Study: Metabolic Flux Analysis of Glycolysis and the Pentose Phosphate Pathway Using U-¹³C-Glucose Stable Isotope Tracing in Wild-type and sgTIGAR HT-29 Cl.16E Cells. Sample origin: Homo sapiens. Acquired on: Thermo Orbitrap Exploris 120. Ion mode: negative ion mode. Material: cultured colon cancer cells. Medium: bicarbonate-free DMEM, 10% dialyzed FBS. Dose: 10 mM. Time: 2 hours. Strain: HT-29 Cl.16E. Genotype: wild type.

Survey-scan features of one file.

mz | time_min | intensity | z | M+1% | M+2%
455.0135 | 4.19 | 1.1e6 | - | - | -
388.0379 | 4.19 | 8.9e5 | - | - | -
106.7838 | 4.19 | 1.8e6 | - | - | -
891.0247 | 4.19 | 1.4e6 | - | - | -
88.6722 | 4.19 | 1.1e6 | - | - | -
97.7837 | 4.19 | 7.0e5 | - | - | -
938.0810 | 4.20 | 1.8e6 | - | - | -
619.0194 | 4.20 | 1.6e6 | - | - | -
1020.0846 | 4.20 | 1.4e6 | - | - | -
850.0231 | 4.20 | 8.5e5 | - | - | -
137.7590 | 4.20 | 8.1e5 | - | - | -
119.0543 | 4.20 | 1.3e6 | - | - | -
882.0525 | 4.20 | 1.3e6 | - | - | -
964.0553 | 4.20 | 8.0e5 | - | - | -
158.2599 | 4.20 | 6.9e5 | - | - | -
879.5457 | 4.21 | 1.7e6 | - | - | -
921.0496 | 4.21 | 9.4e5 | - | - | -
127.0013 | 4.21 | 1.1e6 | - | - | -
96.7570 | 4.21 | 8.7e5 | - | - | -
269.7033 | 4.22 | 6.4e5 | - | - | -
178.7609 | 4.22 | 6.9e5 | - | - | -
822.0060 | 4.23 | 1.6e6 | - | - | -
223.0127 | 4.23 | 1.4e6 | - | - | -
800.0492 | 4.23 | 1.3e6 | - | - | -
528.9844 | 4.24 | 1.3e6 | - | - | -
390.0336 | 4.24 | 1.2e6 | - | - | -
76.2561 | 4.24 | 8.8e5 | - | - | -
551.0098 | 4.25 | 1.7e6 | - | - | -
1003.5530 | 4.25 | 8.9e5 | - | - | -
1045.0560 | 4.25 | 8.1e5 | - | - | -
879.0147 | 4.25 | 7.2e5 | - | - | -
305.0394 | 4.26 | 8.5e5 | - | - | -
97.7837 | 4.26 | 5.2e5 | - | - | -
944.0068 | 4.26 | 1.2e6 | - | - | -
137.7589 | 4.26 | 6.4e5 | - | - | -
178.7609 | 4.26 | 4.8e5 | - | - | -
82.0035 | 4.26 | 4.4e5 | - | - | -
492.9903 | 4.27 | 1.5e6 | - | - | -
657.9999 | 4.27 | 1.3e6 | - | - | -
388.0379 | 4.27 | 7.5e5 | - | - | -
772.9969 | 4.27 | 8.9e5 | - | - | -
610.9878 | 4.27 | 7.6e5 | - | - | -
117.2580 | 4.27 | 6.0e5 | - | - | -
203.0740 | 4.28 | 1.0e6 | - | - | -
202.0743 | 4.28 | 6.9e5 | - | - | -
633.0075 | 4.29 | 1.2e6 | - | - | -
282.9757 | 4.29 | 8.7e5 | - | - | -
551.0681 | 4.29 | 6.0e5 | - | - | -
99.0064 | 4.29 | 5.4e5 | - | - | -
1014.5309 | 4.29 | 1.7e6 | - | - | -
1043.5515 | 4.29 | 1.4e6 | - | - | -
469.0524 | 4.29 | 1.4e6 | - | - | -
879.5462 | 4.29 | 1.1e6 | - | - | -
447.0349 | 4.29 | 6.7e5 | - | - | -
606.8239 | 4.30 | 8.5e5 | - | - | -
650.0126 | 4.30 | 6.1e5 | - | - | -
518.0276 | 4.30 | 1.9e6 | - | - | -
124.0016 | 4.30 | 1.0e6 | - | - | -
682.0337 | 4.31 | 1.6e6 | - | - | -
974.0309 | 4.31 | 1.0e6 | - | - | -
882.0524 | 4.31 | 7.6e5 | - | - | -
1045.0568 | 4.31 | 6.2e5 | - | - | -
846.0401 | 4.31 | 8.2e5 | - | - | -
269.7043 | 4.31 | 3.3e5 | - | - | -
764.0364 | 4.32 | 1.8e6 | - | - | -
436.0247 | 4.32 | 1.7e6 | - | - | -
895.0181 | 4.32 | 9.5e5 | - | - | -
600.0310 | 4.32 | 1.9e6 | - | - | -
716.0209 | 4.33 | 6.5e5 | - | - | -
591.0245 | 4.33 | 9.4e5 | - | - | -
606.8419 | 4.33 | 6.7e5 | - | - | -
305.0123 | 4.33 | 1.8e6 | - | - | -
850.0231 | 4.33 | 8.8e5 | 2 | 75 | -
446.9816 | 4.33 | 6.2e5 | - | - | -
904.0087 | 4.34 | 1.5e6 | - | - | -
862.0040 | 4.34 | 1.2e6 | - | - | -
891.5263 | 4.34 | 1.1e6 | - | - | -
223.0129 | 4.34 | 7.6e5 | - | - | -
780.0010 | 4.34 | 7.5e5 | - | - | -
990.0236 | 4.34 | 5.5e5 | - | - | -
306.0208 | 4.34 | 4.1e5 | - | - | -
241.0929 | 4.35 | 5.2e5 | - | - | -
117.2580 | 4.35 | 4.1e5 | - | - | -
741.0042 | 4.35 | 4.0e5 | - | - | -
305.0131 | 4.35 | 1.4e6 | - | - | -
403.0000 | 4.35 | 7.1e5 | - | - | -
365.0314 | 4.35 | 5.5e5 | - | - | -
201.0575 | 4.35 | 5.5e5 | - | - | -
305.0351 | 4.36 | 1.4e6 | - | - | -
944.0068 | 4.36 | 1.2e6 | - | - | -
283.0286 | 4.36 | 6.4e5 | - | - | -
987.0135 | 4.36 | 5.2e5 | - | - | -
1026.0098 | 4.36 | 1.2e6 | - | - | -
813.0153 | 4.36 | 1.2e6 | - | - | -
933.0295 | 4.36 | 4.3e5 | - | - | -
263.0125 | 4.37 | 6.2e5 | - | - | -
135.0299 | 4.37 | 3.1e5 | - | - | -
551.0602 | 4.37 | 9.1e5 | - | - | -
985.5106 | 4.37 | 7.8e5 | - | - | -
905.0110 | 4.37 | 5.1e5 | - | - | -
99.0064 | 4.37 | 5.0e5 | - | - | -
209.0045 | 4.37 | 4.1e5 | - | - | -
120.0316 | 4.37 | 3.4e5 | - | - | -
387.0430 | 4.38 | 1.0e6 | - | - | -
223.0274 | 4.38 | 6.8e5 | - | - | -
716.0624 | 4.38 | 3.9e5 | - | - | -
814.0188 | 4.38 | 3.5e5 | - | - | -
510.0252 | 4.38 | 3.4e5 | - | - | -
1026.5113 | 4.38 | 9.0e5 | - | - | -
862.5058 | 4.38 | 5.5e5 | - | - | -
820.0633 | 4.38 | 3.8e5 | - | - | -
423.1119 | 4.38 | 7.1e5 | - | - | -
656.0570 | 4.38 | 7.0e5 | - | - | -
212.0541 | 4.38 | 3.0e5 | - | - | -
651.0099 | 4.38 | 2.6e5 | - | - | -
410.9872 | 4.39 | 1.8e6 | - | - | -
124.0074 | 4.39 | 4.0e5 | - | - | -
100.3347 | 4.39 | 2.2e5 | - | - | -
91.2231 | 4.39 | 2.0e5 | - | - | -
73.0000 | 4.39 | 1.9e5 | - | - | -
164.0387 | 4.39 | 1.9e6 | - | - | -
305.0140 | 4.39 | 7.6e5 | - | - | -
944.5085 | 4.39 | 6.6e5 | - | - | -
328.9843 | 4.39 | 6.1e5 | - | - | -
223.0128 | 4.39 | 5.1e5 | - | - | -
427.0187 | 4.40 | 1.2e6 | - | - | -
485.0032 | 4.40 | 1.1e6 | - | - | -
568.0095 | 4.40 | 4.6e5 | - | - | -
130.0874 | 4.40 | 4.6e5 | - | - | -
780.5030 | 4.40 | 4.4e5 | - | - | -
529.0379 | 4.40 | 2.8e5 | - | - | -
903.5069 | 4.40 | 5.0e5 | - | - | -
70.4491 | 4.40 | 4.7e5 | - | - | -
168.9893 | 4.40 | 3.6e5 | - | - | -
149.0455 | 4.40 | 3.0e5 | - | - | -
203.0231 | 4.40 | 2.5e5 | - | - | -
1045.0543 | 4.40 | 2.4e5 | - | - | -
305.0066 | 4.40 | 2.4e5 | - | - | -
82.0035 | 4.40 | 2.0e5 | - | - | -
345.0154 | 4.41 | 1.5e6 | - | - | -
873.9848 | 4.41 | 7.7e5 | - | - | -
850.0233 | 4.41 | 3.6e5 | - | - | -
673.0280 | 4.41 | 3.0e5 | - | - | -
231.0486 | 4.41 | 2.4e5 | - | - | -
996.9889 | 4.41 | 5.0e5 | - | - | -
100.0404 | 4.41 | 2.6e5 | - | - | -
961.0005 | 4.41 | 1.8e5 | - | - | -
659.0014 | 4.42 | 2.4e5 | - | - | -
410.0478 | 4.42 | 6.9e5 | - | - | -
738.0601 | 4.42 | 6.2e5 | - | - | -
112.0516 | 4.42 | 5.6e5 | - | - | -
915.4875 | 4.42 | 3.9e5 | - | - | -
120.0316 | 4.42 | 3.3e5 | - | - | -
956.4889 | 4.42 | 2.9e5 | - | - | -
610.9880 | 4.42 | 2.5e5 | - | - | -
493.9939 | 4.42 | 2.4e5 | - | - | -
833.4847 | 4.43 | 5.3e5 | - | - | -
739.5016 | 4.43 | 3.0e5 | - | - | -
874.4862 | 4.43 | 2.7e5 | 2 | 90 | -
119.0543 | 4.43 | 2.0e5 | - | - | -
492.0510 | 4.43 | 8.3e5 | - | - | -
997.4899 | 4.43 | 4.1e5 | - | - | -
709.9783 | 4.43 | 3.9e5 | - | - | -
918.9795 | 4.43 | 2.9e5 | - | - | -
741.0048 | 4.43 | 2.6e5 | - | - | -
428.0222 | 4.43 | 1.9e5 | - | - | -
164.0387 | 4.43 | 1.8e6 | - | - | -
574.0537 | 4.43 | 7.1e5 | - | - | -
914.9862 | 4.43 | 6.5e5 | - | - | -
751.4819 | 4.43 | 3.0e5 | - | - | -
860.9950 | 4.44 | 3.1e5 | - | - | -
143.9914 | 4.44 | 1.3e6 | - | - | -
791.9816 | 4.44 | 7.6e5 | - | - | -
968.4687 | 4.44 | 3.1e5 | - | - | -
249.0163 | 4.44 | 2.7e5 | - | - | -
697.9974 | 4.44 | 2.3e5 | - | - | -
203.0866 | 4.45 | 1.3e6 | - | - | -
611.0724 | 4.45 | 2.2e5 | - | - | -
201.0255 | 4.45 | 1.3e6 | - | - | -
832.9834 | 4.45 | 8.3e5 | - | - | -
1008.9695 | 4.45 | 8.3e5 | - | - | -
955.9876 | 4.45 | 5.5e5 | - | - | -
611.0409 | 4.45 | 2.0e5 | - | - | -
751.9829 | 4.45 | 1.8e5 | - | - | -
803.9620 | 4.46 | 4.7e5 | - | - | -
967.9679 | 4.46 | 3.8e5 | - | - | -
836.9766 | 4.46 | 3.2e5 | - | - | -
881.9711 | 4.46 | 2.9e5 | - | - | -
783.0256 | 4.46 | 2.1e5 | - | - | -
845.4655 | 4.46 | 2.1e5 | - | - | -
937.0016 | 4.46 | 1.9e5 | - | - | -
926.9669 | 4.46 | 7.7e5 | - | - | -
1009.4707 | 4.46 | 2.8e5 | - | - | -
320.9970 | 4.46 | 2.5e5 | - | - | -
792.4833 | 4.47 | 3.8e5 | - | - | -
897.9461 | 4.47 | 2.9e5 | - | - | -
668.9771 | 4.47 | 2.2e5 | - | - | -
1010.0363 | 4.47 | 2.2e5 | - | - | -
390.0005 | 4.47 | 7.0e5 | - | - | -
844.9638 | 4.47 | 6.7e5 | - | - | -
307.9976 | 4.47 | 5.6e5 | - | - | -
885.9652 | 4.47 | 3.9e5 | - | - | -
799.9688 | 4.47 | 2.4e5 | - | - | -
800.0155 | 4.47 | 1.9e5 | - | - | -
141.0133 | 4.47 | 9.1e5 | - | - | -
718.0129 | 4.47 | 4.5e5 | - | - | -
938.0814 | 4.47 | 2.1e5 | - | - | -
1032.9307 | 4.48 | 3.0e5 | - | - | -
225.9945 | 4.48 | 6.5e5 | - | - | -
750.9802 | 4.48 | 6.3e5 | - | - | -
472.0036 | 4.48 | 5.7e5 | 1 | 13 | -
754.9733 | 4.48 | 3.5e5 | - | - | -
680.9580 | 4.48 | 1.8e5 | - | - | -
927.4684 | 4.48 | 1.8e5 | - | - | -
143.9914 | 4.49 | 1.5e6 | - | - | -
554.0069 | 4.49 | 5.6e5 | - | - | -
636.0098 | 4.49 | 4.6e5 | - | - | -
778.9920 | 4.49 | 3.3e5 | - | - | -
886.4661 | 4.49 | 2.3e5 | - | - | -
1020.9503 | 4.49 | 2.3e5 | 2 | 66 | -
305.0142 | 4.49 | 2.1e5 | - | - | -
934.9538 | 4.49 | 1.7e5 | - | - | -
201.0255 | 4.49 | 1.3e6 | - | - | -
696.9889 | 4.49 | 2.8e5 | - | - | -
840.9702 | 4.49 | 1.8e5 | - | - | -
141.0204 | 4.50 | 7.4e5 | - | - | -
119.0170 | 4.50 | 6.9e5 | - | - | -
223.0283 | 4.50 | 5.2e5 | - | - | -
762.9608 | 4.50 | 3.2e5 | - | - | -
614.9861 | 4.50 | 2.7e5 | - | - | -
423.1120 | 4.50 | 1.8e5 | - | - | -
672.9703 | 4.50 | 3.1e5 | - | - | -
938.9474 | 4.50 | 2.7e5 | - | - | -
979.9491 | 4.50 | 2.4e5 | - | - | -
590.9674 | 4.50 | 2.0e5 | - | - | -
443.1407 | 4.50 | 1.9e5 | - | - | -
141.0221 | 4.51 | 2.3e5 | - | - | -
161.0455 | 4.51 | 2.0e5 | - | - | -
156.0278 | 4.51 | 1.6e6 | - | - | -
141.0207 | 4.51 | 5.3e5 | - | - | -
730.0494 | 4.52 | 8.1e5 | 1 | 17 | 11
76.0311 | 4.52 | 3.8e5 | - | - | -
812.0522 | 4.52 | 3.5e5 | 1 | 25 | -
582.0173 | 4.52 | 1.8e5 | - | - | -
566.0432 | 4.52 | 1.7e6 | 1 | 13 | 11
648.0463 | 4.52 | 1.4e6 | 1 | 18 | 13
165.0404 | 4.52 | 6.2e5 | - | - | -
918.0167 | 4.52 | 2.4e5 | 1 | 28 | -
498.0558 | 4.52 | 2.0e5 | - | - | -
335.1477 | 4.52 | 1.9e5 | - | - | -
580.0590 | 4.52 | 1.8e5 | - | - | -
484.0401 | 4.52 | 1.8e6 | 1 | 14 | 11
238.0309 | 4.52 | 1.4e6 | 1 | 7 | 10
119.0170 | 4.52 | 1.3e6 | - | - | -
672.0075 | 4.52 | 5.5e5 | 1 | 18 | -
754.0105 | 4.52 | 5.4e5 | 1 | 18 | 15
836.0139 | 4.52 | 3.8e5 | 1 | 27 | -
416.0527 | 4.52 | 2.5e5 | - | - | -
173.0450 | 4.53 | 3.5e5 | - | - | -
590.0044 | 4.53 | 3.4e5 | - | - | -
769.0213 | 4.53 | 3.0e5 | - | - | -
851.0240 | 4.53 | 2.0e5 | - | - | -
933.0279 | 4.53 | 1.8e5 | - | - | -
524.0326 | 4.53 | 1.7e5 | - | - | -
335.0449 | 4.53 | 7.1e5 | - | - | -
581.0539 | 4.53 | 5.4e5 | - | - | -
687.0182 | 4.53 | 2.9e5 | 1 | 20 | 30
745.0603 | 4.53 | 2.6e5 | - | - | -
784.0320 | 4.53 | 1.9e5 | - | - | -
203.0285 | 4.54 | 1.3e6 | 1 | 7 | -
417.0480 | 4.54 | 7.1e5 | - | - | -
499.0509 | 4.54 | 5.9e5 | 1 | 13 | -
663.0572 | 4.54 | 4.5e5 | 1 | 24 | 22
261.0527 | 4.54 | 4.2e5 | - | - | -
229.0806 | 4.54 | 3.4e5 | - | - | -
259.0912 | 4.54 | 3.3e5 | - | - | -
678.0678 | 4.54 | 2.6e5 | 1 | 22 | -
85.0295 | 4.54 | 2.4e5 | - | - | -
334.0497 | 4.54 | 2.2e5 | - | - | -
131.9834 | 4.54 | 1.8e5 | - | - | -
159.0023 | 4.54 | 1.7e6 | - | - | -
185.0544 | 4.54 | 1.6e6 | - | - | -
221.0307 | 4.54 | 1.6e6 | 1 | 6 | -
89.0244 | 4.54 | 7.2e5 | - | - | -
85.0043 | 4.54 | 4.2e5 | - | - | -
83.0251 | 4.54 | 3.2e5 | - | - | -
253.0418 | 4.54 | 3.0e5 | - | - | -
596.0647 | 4.54 | 2.1e5 | - | - | -
432.0587 | 4.54 | 1.9e5 | - | - | -
514.0616 | 4.54 | 1.9e5 | - | - | -
170.0435 | 4.55 | 1.2e6 | 1 | 6 | 22
196.9943 | 4.55 | 1.2e6 | - | - | -
178.9837 | 4.55 | 5.3e5 | - | - | -
134.0472 | 4.55 | 3.5e5 | - | - | -
124.0074 | 4.55 | 2.1e5 | - | - | -
342.0571 | 4.55 | 2.0e5 | - | - | -
251.0633 | 4.55 | 1.3e6 | - | - | -
146.9660 | 4.55 | 9.2e5 | - | - | -
251.0762 | 4.55 | 9.1e5 | 1 | 13 | 10
154.9474 | 4.55 | 7.9e5 | - | - | -
172.9579 | 4.55 | 5.4e5 | - | - | -
248.0534 | 4.55 | 3.4e5 | - | - | -
298.1296 | 4.55 | 2.8e5 | - | - | -
173.0180 | 4.55 | 2.8e5 | - | - | -
177.0404 | 4.55 | 2.5e5 | - | - | -
280.0286 | 4.55 | 2.3e5 | - | - | -
327.0464 | 4.55 | 2.2e5 | - | - | -
176.0442 | 4.55 | 2.2e5 | - | - | -
130.0510 | 4.55 | 2.2e5 | - | - | -
199.0700 | 4.55 | 2.1e5 | - | - | -
200.0678 | 4.55 | 2.1e5 | - | - | -
236.0653 | 4.55 | 2.1e5 | - | - | -
431.0634 | 4.55 | 1.8e5 | - | - | -
165.0405 | 4.56 | 1.6e6 | - | - | -
152.9958 | 4.56 | 3.8e5 | - | - | -
324.0790 | 4.56 | 2.5e5 | - | - | -
149.0751 | 4.56 | 2.5e5 | - | - | -
243.0731 | 4.56 | 2.3e5 | - | - | -
211.0013 | 4.56 | 1.9e6 | 1 | 8 | -
487.1781 | 4.56 | 7.2e5 | 1 | 21 | -
293.0044 | 4.56 | 5.3e5 | - | - | -
179.0561 | 4.56 | 3.6e5 | - | - | -
406.0819 | 4.56 | 3.2e5 | - | - | -
570.0882 | 4.56 | 3.2e5 | - | - | -
428.0639 | 4.56 | 2.8e5 | - | - | -
413.0942 | 4.56 | 2.7e5 | - | - | -
488.0851 | 4.56 | 2.6e5 | - | - | -
652.0912 | 4.56 | 2.6e5 | - | - | -
136.0517 | 4.56 | 2.3e5 | - | - | -
510.0671 | 4.56 | 2.2e5 | - | - | -
212.0289 | 4.57 | 5.7e5 | - | - | -
363.1022 | 4.57 | 5.2e5 | - | - | -
257.0755 | 4.57 | 5.1e5 | - | - | -
329.0871 | 4.57 | 5.1e5 | - | - | -
295.1024 | 4.57 | 4.7e5 | - | - | -
499.2186 | 4.57 | 3.9e5 | - | - | -
332.0899 | 4.57 | 3.3e5 | - | - | -
410.1267 | 4.57 | 2.2e5 | - | - | -
369.1223 | 4.57 | 2.0e5 | - | - | -
101.0720 | 4.57 | 9.0e5 | - | - | -
303.0809 | 4.57 | 3.8e5 | - | - | -
231.0368 | 4.57 | 3.8e5 | - | - | -
116.0717 | 4.57 | 3.1e5 | - | - | -
333.0918 | 4.57 | 2.9e5 | - | - | -
269.0877 | 4.57 | 2.8e5 | - | - | -
641.0905 | 4.57 | 2.1e5 | - | - | -
298.1022 | 4.57 | 1.9e5 | - | - | -
203.0205 | 4.57 | 7.6e5 | - | - | -
82.0298 | 4.57 | 3.0e5 | - | - | -
574.1329 | 4.57 | 2.8e5 | - | - | -
656.1359 | 4.57 | 2.8e5 | - | - | -
318.1298 | 4.57 | 2.5e5 | - | - | -
98.0248 | 4.57 | 2.2e5 | - | - | -
150.0787 | 4.57 | 1.9e5 | - | - | -
492.1301 | 4.57 | 1.9e5 | - | - | -
86.0247 | 4.57 | 1.8e5 | - | - | -
146.0589 | 4.58 | 9.5e5 | - | - | -
84.0455 | 4.58 | 7.8e5 | - | - | -
149.0753 | 4.58 | 6.1e5 | - | - | -
899.2688 | 4.58 | 3.4e5 | - | - | -
357.0769 | 4.58 | 2.4e5 | - | - | -
78.2787 | 4.58 | 2.3e5 | - | - | -
895.2235 | 4.58 | 2.3e5 | - | - | -
110.0724 | 4.58 | 1.8e5 | - | - | -
130.0614 | 4.58 | 1.8e5 | - | - | -
395.1159 | 4.58 | 1.7e6 | 1 | 17 | 6
314.1103 | 4.58 | 1.6e6 | - | - | -
203.0866 | 4.58 | 1.2e6 | - | - | -
645.1701 | 4.58 | 8.7e5 | 1 | 39 | 17
309.0681 | 4.58 | 8.1e5 | - | - | -
125.0357 | 4.58 | 7.3e5 | - | - | -
649.2151 | 4.58 | 7.2e5 | 1 | 24 | -
813.2212 | 4.58 | 4.5e5 | 1 | 40 | -
817.2664 | 4.58 | 3.3e5 | - | - | -
585.1489 | 4.58 | 3.2e5 | - | - | -
229.0718 | 4.58 | 2.3e5 | - | - | -
131.0648 | 4.58 | 2.1e5 | - | - | -
753.2000 | 4.58 | 2.0e5 | - | - | -
671.1968 | 4.58 | 2.0e5 | - | - | -
99.0564 | 4.58 | 1.9e5 | - | - | -
563.1671 | 4.59 | 1.3e6 | 1 | 14 | 10
477.1190 | 4.59 | 1.3e6 | 1 | 21 | -
249.0469 | 4.59 | 8.2e5 | 1 | 20 | -
317.1264 | 4.59 | 8.1e5 | - | - | -
731.2182 | 4.59 | 7.8e5 | 1 | 27 | -
129.0580 | 4.59 | 6.9e5 | - | - | -
727.1733 | 4.59 | 6.1e5 | 1 | 24 | -
499.1011 | 4.59 | 5.0e5 | - | - | -
335.0950 | 4.59 | 4.5e5 | - | - | -
667.1522 | 4.59 | 2.8e5 | - | - | -
205.0175 | 4.59 | 2.6e5 | - | - | -
417.0980 | 4.59 | 3.9e5 | - | - | -
110.0441 | 4.59 | 2.9e5 | - | - | -
891.1789 | 4.59 | 1.9e5 | - | - | -
559.1221 | 4.60 | 9.2e5 | 1 | 19 | -
473.0741 | 4.60 | 7.4e5 | - | - | -
641.1252 | 4.60 | 6.2e5 | 1 | 33 | -
809.1763 | 4.60 | 3.7e5 | 1 | 31 | -
391.0710 | 4.60 | 8.0e5 | 1 | 11 | -
723.1282 | 4.60 | 5.1e5 | 1 | 23 | -
